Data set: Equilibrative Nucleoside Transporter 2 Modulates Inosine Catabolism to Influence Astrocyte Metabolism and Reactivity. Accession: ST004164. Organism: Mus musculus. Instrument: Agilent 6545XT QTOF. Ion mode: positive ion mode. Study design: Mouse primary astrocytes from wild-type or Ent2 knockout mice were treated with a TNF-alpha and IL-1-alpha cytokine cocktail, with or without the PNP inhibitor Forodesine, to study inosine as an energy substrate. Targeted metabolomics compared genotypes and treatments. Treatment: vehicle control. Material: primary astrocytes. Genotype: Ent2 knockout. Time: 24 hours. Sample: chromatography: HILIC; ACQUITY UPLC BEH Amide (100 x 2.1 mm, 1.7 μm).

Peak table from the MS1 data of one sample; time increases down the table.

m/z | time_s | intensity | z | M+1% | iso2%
113.071 | 133 | 3.1e2 | - | - | -
79.054 | 133 | 1.4e3 | - | - | -
210.050 | 133 | 7.4e2 | - | - | -
400.350 | 133 | 3.1e2 | - | - | -
231.135 | 134 | 1.1e3 | - | - | -
156.048 | 134 | 5.5e2 | - | - | -
115.054 | 134 | 3.7e2 | - | - | -
81.913 | 134 | 2.8e2 | - | - | -
147.988 | 134 | 1.1e3 | - | - | -
110.035 | 134 | 9.6e2 | - | - | -
247.074 | 134 | 8.4e2 | - | - | -
144.081 | 134 | 8.3e2 | - | - | -
139.050 | 134 | 6.9e2 | - | - | -
297.154 | 134 | 5.5e2 | - | - | -
199.107 | 134 | 3.8e2 | - | - | -
173.081 | 134 | 3.5e2 | - | - | -
393.287 | 134 | 3.2e2 | - | - | -
146.060 | 135 | 1.6e3 | - | - | -
91.054 | 135 | 1.2e3 | - | - | -
109.101 | 135 | 6.4e2 | - | - | -
55.054 | 135 | 5.6e2 | - | - | -
249.061 | 135 | 4.4e2 | - | - | -
112.089 | 135 | 4.3e2 | - | - | -
205.097 | 135 | 1.2e3 | - | - | -
130.065 | 135 | 8.8e2 | - | - | -
127.075 | 135 | 6.4e2 | - | - | -
118.066 | 135 | 6.2e2 | - | - | -
111.080 | 135 | 6.2e2 | - | - | -
421.328 | 135 | 5.5e2 | - | - | -
142.065 | 135 | 4.3e2 | - | - | -
165.054 | 135 | 2.8e2 | - | - | -
168.065 | 136 | 1.4e3 | - | - | -
227.095 | 136 | 5.9e2 | - | - | -
117.058 | 136 | 4.2e2 | - | - | -
225.080 | 136 | 3.9e2 | - | - | -
135.081 | 136 | 3.9e2 | - | - | -
303.010 | 136 | 3.5e2 | - | - | -
105.070 | 136 | 3.3e2 | - | - | -
226.181 | 136 | 2.8e2 | - | - | -
253.075 | 136 | 1.5e3 | - | - | -
240.043 | 136 | 1.2e3 | - | - | -
223.977 | 136 | 9.9e2 | - | - | -
156.077 | 136 | 6.8e2 | - | - | -
196.054 | 136 | 6.3e2 | - | - | -
112.076 | 136 | 4.8e2 | - | - | -
74.096 | 136 | 3.9e2 | - | - | -
449.358 | 136 | 3.3e2 | - | - | -
99.044 | 137 | 7.6e2 | - | - | -
85.910 | 137 | 6.1e2 | - | - | -
124.086 | 137 | 5.3e2 | - | - | -
257.067 | 137 | 4.0e2 | - | - | -
106.066 | 137 | 3.9e2 | - | - | -
151.113 | 137 | 3.7e2 | - | - | -
413.265 | 137 | 3.1e2 | - | - | -
95.060 | 137 | 1.2e3 | - | - | -
96.080 | 137 | 6.4e2 | - | - | -
155.070 | 137 | 5.3e2 | - | - | -
111.055 | 137 | 4.1e2 | - | - | -
143.074 | 137 | 3.4e2 | - | - | -
337.141 | 137 | 3.2e2 | - | - | -
174.038 | 138 | 1.4e3 | - | - | -
136.075 | 138 | 4.7e2 | - | - | -
154.086 | 138 | 4.4e2 | - | - | -
447.344 | 138 | 3.8e2 | - | - | -
242.128 | 138 | 7.3e2 | - | - | -
326.091 | 138 | 6.1e2 | - | - | -
288.289 | 138 | 4.5e2 | - | - | -
143.117 | 138 | 3.5e2 | - | - | -
137.106 | 138 | 2.8e2 | - | - | -
109.039 | 138 | 2.7e2 | - | - | -
253.129 | 139 | 6.1e2 | - | - | -
275.110 | 139 | 3.8e2 | - | - | -
307.044 | 139 | 6.2e2 | - | - | -
129.102 | 139 | 5.0e2 | - | - | -
150.112 | 139 | 3.7e2 | - | - | -
99.099 | 139 | 3.6e2 | - | - | -
89.059 | 139 | 3.2e2 | - | - | -
180.102 | 140 | 7.2e2 | - | - | -
251.982 | 140 | 5.6e2 | - | - | -
199.983 | 140 | 4.2e2 | - | - | -
195.138 | 140 | 4.1e2 | - | - | -
89.042 | 140 | 3.9e2 | - | - | -
82.914 | 140 | 3.3e2 | - | - | -
291.070 | 141 | 1.5e3 | - | - | -
303.185 | 141 | 1.2e3 | - | - | -
355.117 | 141 | 7.5e2 | - | - | -
156.048 | 141 | 4.7e2 | - | - | -
159.028 | 141 | 3.6e2 | - | - | -
128.126 | 141 | 3.5e2 | - | - | -
95.025 | 141 | 5.7e2 | - | - | -
395.089 | 141 | 5.1e2 | - | - | -
233.058 | 141 | 5.0e2 | - | - | -
377.184 | 141 | 4.5e2 | - | - | -
94.065 | 141 | 4.4e2 | - | - | -
173.038 | 141 | 4.4e2 | - | - | -
188.037 | 141 | 4.0e2 | - | - | -
181.124 | 141 | 3.6e2 | - | - | -
229.028 | 141 | 3.4e2 | - | - | -
211.134 | 141 | 3.0e2 | - | - | -
250.080 | 142 | 1.2e3 | - | - | -
222.084 | 142 | 1.1e3 | - | - | -
101.071 | 142 | 9.2e2 | - | - | -
204.116 | 142 | 9.1e2 | - | - | -
247.057 | 142 | 7.2e2 | - | - | -
124.076 | 142 | 6.5e2 | - | - | -
322.022 | 142 | 6.4e2 | - | - | -
102.001 | 142 | 5.5e2 | - | - | -
267.040 | 142 | 5.3e2 | - | - | -
162.021 | 142 | 4.9e2 | - | - | -
219.042 | 142 | 4.7e2 | - | - | -
129.066 | 142 | 4.3e2 | - | - | -
206.090 | 142 | 3.9e2 | - | - | -
215.138 | 142 | 3.8e2 | - | - | -
173.075 | 142 | 3.5e2 | - | - | -
102.091 | 142 | 3.0e2 | - | - | -
292.096 | 142 | 2.7e2 | - | - | -
393.287 | 142 | 2.6e2 | - | - | -
306.049 | 142 | 1.2e3 | - | - | -
168.011 | 142 | 1.1e3 | - | - | -
228.098 | 142 | 1.1e3 | - | - | -
213.033 | 142 | 1.0e3 | - | - | -
98.006 | 142 | 9.2e2 | - | - | -
324.006 | 142 | 4.4e2 | - | - | -
157.043 | 142 | 3.9e2 | - | - | -
169.133 | 142 | 3.6e2 | - | - | -
141.091 | 142 | 3.1e2 | - | - | -
140.016 | 142 | 2.9e2 | - | - | -
109.076 | 143 | 1.2e3 | - | - | -
100.040 | 143 | 1.0e3 | - | - | -
149.097 | 143 | 3.7e2 | - | - | -
124.025 | 143 | 3.7e2 | - | - | -
216.081 | 143 | 3.5e2 | - | - | -
128.016 | 143 | 1.1e3 | - | - | -
223.021 | 143 | 9.0e2 | - | - | -
159.060 | 143 | 7.8e2 | - | - | -
87.044 | 143 | 5.3e2 | - | - | -
391.284 | 143 | 4.8e2 | - | - | -
228.193 | 143 | 4.3e2 | - | - | -
356.138 | 143 | 3.6e2 | - | - | -
202.107 | 144 | 1.2e3 | - | - | -
184.097 | 144 | 6.8e2 | - | - | -
103.039 | 144 | 4.5e2 | - | - | -
176.066 | 144 | 4.4e2 | - | - | -
234.091 | 144 | 4.0e2 | - | - | -
59.049 | 144 | 3.6e2 | - | - | -
196.169 | 144 | 2.7e2 | - | - | -
90.055 | 144 | 1.3e3 | - | - | -
113.059 | 144 | 7.6e2 | - | - | -
183.102 | 144 | 5.3e2 | - | - | -
108.044 | 144 | 4.2e2 | - | - | -
153.063 | 144 | 3.2e2 | - | - | -
209.101 | 145 | 5.3e2 | - | - | -
157.169 | 145 | 4.9e2 | - | - | -
118.122 | 145 | 4.9e2 | - | - | -
266.074 | 145 | 6.2e2 | - | - | -
122.096 | 145 | 5.7e2 | - | - | -
113.115 | 145 | 4.0e2 | - | - | -
183.087 | 145 | 2.9e2 | - | - | -
98.975 | 146 | 1.2e3 | - | - | -
269.161 | 146 | 4.4e2 | - | - | -
160.901 | 146 | 4.1e2 | - | - | -
337.142 | 146 | 2.7e2 | - | - | -
144.927 | 146 | 1.2e3 | - | - | -
222.113 | 146 | 4.9e2 | - | - | -
195.122 | 146 | 4.3e2 | - | - | -
335.106 | 147 | 1.5e3 | - | - | -
143.027 | 147 | 4.4e2 | - | - | -
78.984 | 147 | 2.9e2 | - | - | -
124.025 | 147 | 2.7e2 | - | - | -
82.998 | 148 | 2.8e2 | - | - | -
233.059 | 148 | 4.6e2 | - | - | -
83.050 | 148 | 3.0e2 | - | - | -
85.085 | 149 | 1.1e3 | - | - | -
209.053 | 149 | 7.0e2 | - | - | -
292.096 | 149 | 5.3e2 | - | - | -
156.029 | 149 | 4.7e2 | - | - | -
142.141 | 149 | 3.5e2 | - | - | -
69.070 | 149 | 1.1e3 | - | - | -
162.013 | 149 | 6.4e2 | - | - | -
106.066 | 149 | 6.0e2 | - | - | -
169.061 | 149 | 4.3e2 | - | - | -
90.110 | 149 | 3.3e2 | - | - | -
234.091 | 149 | 3.3e2 | - | - | -
85.065 | 149 | 3.1e2 | - | - | -
393.285 | 149 | 2.8e2 | - | - | -
134.060 | 150 | 1.3e3 | - | - | -
198.196 | 150 | 8.1e2 | - | - | -
233.014 | 150 | 6.7e2 | - | - | -
94.041 | 150 | 6.5e2 | - | - | -
107.049 | 150 | 6.4e2 | - | - | -
76.987 | 150 | 6.3e2 | - | - | -
275.979 | 150 | 6.3e2 | - | - | -
147.169 | 150 | 5.9e2 | - | - | -
183.002 | 150 | 5.5e2 | - | - | -
115.076 | 150 | 5.4e2 | - | - | -
155.026 | 150 | 4.8e2 | - | - | -
497.021 | 150 | 4.8e2 | - | - | -
499.019 | 150 | 3.6e2 | - | - | -
232.030 | 150 | 3.5e2 | - | - | -
129.010 | 150 | 1.1e3 | - | - | -
125.015 | 150 | 5.6e2 | - | - | -
108.056 | 150 | 5.4e2 | - | - | -
196.143 | 150 | 4.8e2 | - | - | -
133.104 | 150 | 3.6e2 | - | - | -
123.117 | 150 | 2.8e2 | - | - | -
132.076 | 151 | 5.9e2 | - | - | -
297.962 | 151 | 3.5e2 | - | - | -
228.005 | 151 | 3.4e2 | - | - | -
130.142 | 151 | 7.7e2 | - | - | -
143.154 | 151 | 3.6e2 | - | - | -
125.071 | 152 | 7.2e2 | - | - | -
281.988 | 152 | 5.9e2 | - | - | -
519.381 | 152 | 4.4e2 | - | - | -
237.195 | 152 | 4.4e2 | - | - | -
225.206 | 152 | 3.1e2 | - | - | -
104.053 | 152 | 1.0e3 | - | - | -
180.077 | 152 | 7.5e2 | - | - | -
111.080 | 152 | 4.5e2 | - | - | -
156.077 | 152 | 4.3e2 | - | - | -
172.181 | 152 | 3.3e2 | - | - | -
155.107 | 152 | 2.7e2 | - | - | -
96.056 | 153 | 6.5e2 | - | - | -
137.097 | 153 | 4.2e2 | - | - | -
228.192 | 153 | 3.7e2 | - | - | -
103.039 | 153 | 3.4e2 | - | - | -
169.061 | 153 | 2.7e2 | - | - | -
136.062 | 153 | 1.1e3 | - | - | -
389.996 | 153 | 8.6e2 | - | - | -
259.165 | 153 | 5.0e2 | - | - | -
305.025 | 154 | 1.4e3 | - | - | -
116.016 | 154 | 9.4e2 | - | - | -
134.118 | 154 | 4.9e2 | - | - | -
205.994 | 154 | 4.8e2 | - | - | -
88.040 | 154 | 2.8e2 | - | - | -
485.430 | 154 | 2.8e2 | - | - | -
394.121 | 154 | 1.3e3 | - | - | -
217.028 | 154 | 6.4e2 | - | - | -
451.167 | 154 | 4.5e2 | - | - | -
237.036 | 154 | 3.5e2 | - | - | -
82.065 | 155 | 8.0e2 | - | - | -
114.092 | 155 | 3.5e2 | - | - | -
87.044 | 155 | 3.4e2 | - | - | -
201.087 | 155 | 1.6e3 | - | - | -
283.069 | 155 | 1.2e3 | - | - | -
568.157 | 155 | 8.6e2 | - | - | -
297.159 | 155 | 8.0e2 | - | - | -
96.068 | 155 | 6.3e2 | - | - | -
241.079 | 156 | 9.5e2 | - | - | -
155.081 | 156 | 6.0e2 | - | - | -
219.098 | 156 | 4.5e2 | - | - | -
100.040 | 156 | 4.3e2 | - | - | -
173.091 | 156 | 3.5e2 | - | - | -
137.070 | 156 | 3.3e2 | - | - | -
226.107 | 156 | 2.7e2 | - | - | -
219.043 | 156 | 1.5e3 | - | - | -
130.050 | 156 | 1.3e3 | - | - | -
56.049 | 156 | 1.1e3 | - | - | -
100.076 | 156 | 9.4e2 | - | - | -
155.026 | 156 | 3.8e2 | - | - | -
128.070 | 157 | 7.0e2 | - | - | -
139.075 | 157 | 6.3e2 | - | - | -
111.044 | 157 | 4.9e2 | - | - | -
204.086 | 157 | 3.1e2 | - | - | -
133.032 | 157 | 1.3e3 | - | - | -
150.058 | 157 | 1.0e3 | - | - | -
150.112 | 157 | 6.9e2 | - | - | -
142.122 | 157 | 4.7e2 | - | - | -
337.142 | 157 | 4.7e2 | - | - | -
102.091 | 157 | 3.5e2 | - | - | -
176.092 | 157 | 3.3e2 | - | - | -
97.065 | 158 | 1.5e3 | - | - | -
102.055 | 158 | 1.3e3 | - | - | -
167.107 | 158 | 9.5e2 | - | - | -
156.139 | 158 | 6.8e2 | - | - | -
88.112 | 158 | 3.4e2 | - | - | -
168.109 | 158 | 3.1e2 | - | - | -
197.176 | 158 | 1.3e3 | - | - | -
425.362 | 158 | 6.2e2 | - | - | -
391.284 | 158 | 5.2e2 | - | - | -
218.113 | 158 | 5.0e2 | - | - | -
160.097 | 158 | 4.9e2 | - | - | -
194.102 | 158 | 4.4e2 | - | - | -
141.011 | 158 | 3.0e2 | - | - | -
211.134 | 158 | 2.7e2 | - | - | -
83.085 | 158 | 2.6e2 | - | - | -
231.025 | 159 | 5.8e2 | - | - | -
74.060 | 159 | 4.1e2 | - | - | -
126.066 | 159 | 3.7e2 | - | - | -
195.138 | 159 | 3.7e2 | - | - | -
130.159 | 159 | 1.5e3 | - | - | -
143.118 | 159 | 7.5e2 | - | - | -
155.070 | 159 | 5.6e2 | - | - | -
169.086 | 159 | 5.2e2 | - | - | -
183.102 | 159 | 4.8e2 | - | - | -
413.265 | 159 | 3.2e2 | - | - | -
114.037 | 160 | 1.3e3 | - | - | -
130.086 | 160 | 8.0e2 | - | - | -
146.118 | 160 | 5.9e2 | - | - | -
248.185 | 160 | 4.6e2 | - | - | -
99.055 | 160 | 3.9e2 | - | - | -
98.060 | 160 | 3.9e2 | - | - | -
108.044 | 160 | 4.2e2 | - | - | -
154.086 | 160 | 3.5e2 | - | - | -
447.343 | 160 | 3.0e2 | - | - | -
304.898 | 160 | 3.0e2 | - | - | -
169.132 | 160 | 2.7e2 | - | - | -
421.328 | 161 | 4.4e2 | - | - | -
393.285 | 161 | 4.3e2 | - | - | -
243.042 | 161 | 3.5e2 | - | - | -
80.050 | 161 | 3.0e2 | - | - | -
201.101 | 161 | 1.5e3 | 1 | 23 | -
123.081 | 161 | 1.2e3 | - | - | -
124.076 | 161 | 5.8e2 | - | - | -
88.039 | 161 | 4.5e2 | - | - | -
78.985 | 161 | 3.7e2 | - | - | -
136.994 | 161 | 3.6e2 | - | - | -
152.108 | 161 | 3.0e2 | - | - | -
123.054 | 162 | 1.0e3 | - | - | -
223.977 | 162 | 8.4e2 | - | - | -
140.069 | 162 | 6.7e2 | - | - | -
109.064 | 162 | 6.6e2 | - | - | -
102.128 | 162 | 3.9e2 | - | - | -
123.117 | 162 | 3.7e2 | - | - | -
103.123 | 162 | 3.5e2 | - | - | -
88.087 | 162 | 7.4e2 | - | - | -
137.106 | 162 | 3.7e2 | - | - | -
81.913 | 162 | 3.1e2 | - | - | -
251.982 | 163 | 3.9e2 | - | - | -
242.132 | 163 | 5.0e2 | - | - | -
108.057 | 163 | 4.1e2 | - | - | -
420.014 | 164 | 1.1e3 | - | - | -
111.080 | 164 | 5.8e2 | - | - | -
93.070 | 164 | 5.4e2 | - | - | -
501.064 | 164 | 8.6e2 | - | - | -
147.043 | 164 | 7.3e2 | - | - | -
295.000 | 164 | 6.6e2 | - | - | -
648.060 | 164 | 4.9e2 | - | - | -
107.049 | 164 | 3.5e2 | - | - | -
119.049 | 165 | 8.8e2 | - | - | -
795.056 | 165 | 7.3e2 | - | - | -
108.080 | 165 | 5.3e2 | - | - | -
626.078 | 165 | 4.5e2 | - | - | -
303.185 | 165 | 4.3e2 | - | - | -
147.077 | 165 | 4.1e2 | - | - | -
228.194 | 165 | 3.9e2 | - | - | -
277.062 | 165 | 3.6e2 | - | - | -
817.037 | 165 | 3.6e2 | - | - | -
91.054 | 165 | 1.2e3 | - | - | -
95.049 | 165 | 7.4e2 | - | - | -
376.050 | 165 | 4.2e2 | - | - | -
539.020 | 165 | 3.5e2 | - | - | -
148.097 | 165 | 3.3e2 | - | - | -
163.977 | 166 | 8.4e2 | - | - | -
670.041 | 166 | 5.7e2 | - | - | -
189.086 | 166 | 5.4e2 | - | - | -
157.169 | 166 | 4.8e2 | - | - | -
234.127 | 166 | 3.9e2 | - | - | -
198.087 | 166 | 3.8e2 | - | - | -
181.124 | 166 | 3.8e2 | - | - | -
196.179 | 166 | 3.7e2 | - | - | -
129.066 | 166 | 3.4e2 | - | - | -
169.133 | 166 | 3.3e2 | - | - | -
414.002 | 166 | 3.0e2 | - | - | -
398.032 | 166 | 1.6e3 | - | - | -
127.024 | 166 | 7.3e2 | - | - | -
225.131 | 166 | 5.6e2 | - | - | -
276.101 | 166 | 5.3e2 | - | - | -
359.123 | 166 | 5.0e2 | - | - | -
214.190 | 166 | 4.3e2 | - | - | -
150.000 | 166 | 3.3e2 | - | - | -
125.060 | 166 | 2.5e2 | - | - | -
222.196 | 167 | 6.3e2 | - | - | -
545.028 | 167 | 5.9e2 | - | - | -
330.194 | 167 | 4.4e2 | - | - | -
147.169 | 167 | 3.8e2 | - | - | -
266.233 | 167 | 1.2e3 | - | - | -
174.160 | 167 | 6.3e2 | - | - | -
153.138 | 167 | 6.3e2 | - | - | -
342.237 | 167 | 4.7e2 | - | - | -
156.077 | 167 | 3.7e2 | - | - | -
196.143 | 167 | 2.9e2 | - | - | -
90.110 | 167 | 2.7e2 | - | - | -
194.117 | 168 | 9.9e2 | - | - | -
155.117 | 168 | 8.0e2 | - | - | -
222.113 | 168 | 7.6e2 | - | - | -
130.098 | 168 | 5.0e2 | - | - | -
103.955 | 168 | 9.2e2 | - | - | -
166.134 | 168 | 6.7e2 | - | - | -
435.987 | 168 | 5.2e2 | - | - | -
115.087 | 168 | 3.4e2 | - | - | -
208.180 | 168 | 3.4e2 | - | - | -
110.096 | 169 | 9.8e2 | - | - | -
55.054 | 169 | 6.6e2 | - | - | -
143.154 | 169 | 3.2e2 | - | - | -
142.141 | 169 | 2.7e2 | - | - | -
441.995 | 169 | 6.7e2 | - | - | -
195.122 | 169 | 3.6e2 | - | - | -
316.981 | 170 | 9.8e2 | - | - | -
463.978 | 170 | 4.8e2 | - | - | -
185.960 | 170 | 1.5e3 | - | - | -
